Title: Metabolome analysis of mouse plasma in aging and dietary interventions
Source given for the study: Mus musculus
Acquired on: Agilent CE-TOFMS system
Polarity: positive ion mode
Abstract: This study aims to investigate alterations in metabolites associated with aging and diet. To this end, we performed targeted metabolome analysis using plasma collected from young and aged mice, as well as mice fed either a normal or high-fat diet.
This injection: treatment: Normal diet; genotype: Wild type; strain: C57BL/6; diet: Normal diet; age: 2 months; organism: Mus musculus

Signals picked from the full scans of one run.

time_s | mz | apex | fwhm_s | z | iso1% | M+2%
1617 | 297.239 | 2.6e3 | 11 | - | - | -
1617 | 129.033 | 1.0e4 | 16 | - | - | -
1617 | 66.950 | 3.2e3 | 6 | - | - | -
1617 | 487.358 | 2.9e3 | 18 | - | - | -
1617 | 101.009 | 2.7e3 | 18 | - | - | -
1617 | 297.245 | 2.7e3 | 15 | - | - | -
1619 | 66.596 | 4.6e3 | 5 | - | - | -
1619 | 311.254 | 4.5e3 | 18 | - | - | -
1619 | 67.280 | 2.6e3 | 7 | - | - | -
1620 | 129.029 | 1.0e4 | 7 | - | - | -
1620 | 68.022 | 3.9e3 | 5 | - | - | -
1620 | 158.089 | 3.3e3 | 1007 | - | - | -
1620 | 67.446 | 2.2e3 | 5 | - | - | -
1621 | 413.323 | 3.6e3 | 157 | - | - | -
1621 | 385.291 | 2.2e3 | 11 | - | - | -
1621 | 66.450 | 5.7e3 | 5 | - | - | -
1621 | 97.211 | 2.3e3 | 13 | - | - | -
1623 | 129.033 | 1.0e4 | 22 | - | - | -
1623 | 66.568 | 4.7e3 | 5 | - | - | -
1625 | 162.995 | 3.7e3 | 14 | - | - | -
1625 | 116.986 | 4.7e3 | 6 | - | - | -
1625 | 93.050 | 3.7e3 | 19 | - | - | -
1625 | 183.210 | 2.4e3 | 16 | - | - | -
1627 | 68.019 | 4.0e3 | 31 | - | - | -
1627 | 67.219 | 2.9e3 | 6 | - | - | -
1628 | 101.013 | 2.3e3 | 7 | - | - | -
1630 | 66.502 | 5.1e3 | 5 | - | - | -
1631 | 66.277 | 7.2e3 | 3 | - | - | -
1631 | 66.559 | 4.6e3 | 6 | - | - | -
1631 | 87.080 | 2.7e3 | 17 | - | - | -
1632 | 311.260 | 4.2e3 | 5 | - | - | -
1632 | 107.072 | 3.5e3 | 23 | - | - | -
1633 | 66.808 | 3.7e3 | 3 | - | - | -
1633 | 67.171 | 3.3e3 | 5 | - | - | -
1633 | 297.245 | 2.6e3 | 12 | - | - | -
1634 | 66.230 | 8.3e3 | 6 | - | - | -
1635 | 425.219 | 7.1e3 | 333 | - | - | -
1635 | 67.026 | 3.1e3 | 5 | - | - | -
1637 | 116.996 | 5.5e3 | 15 | - | - | -
1637 | 66.502 | 5.2e3 | 4 | - | - | -
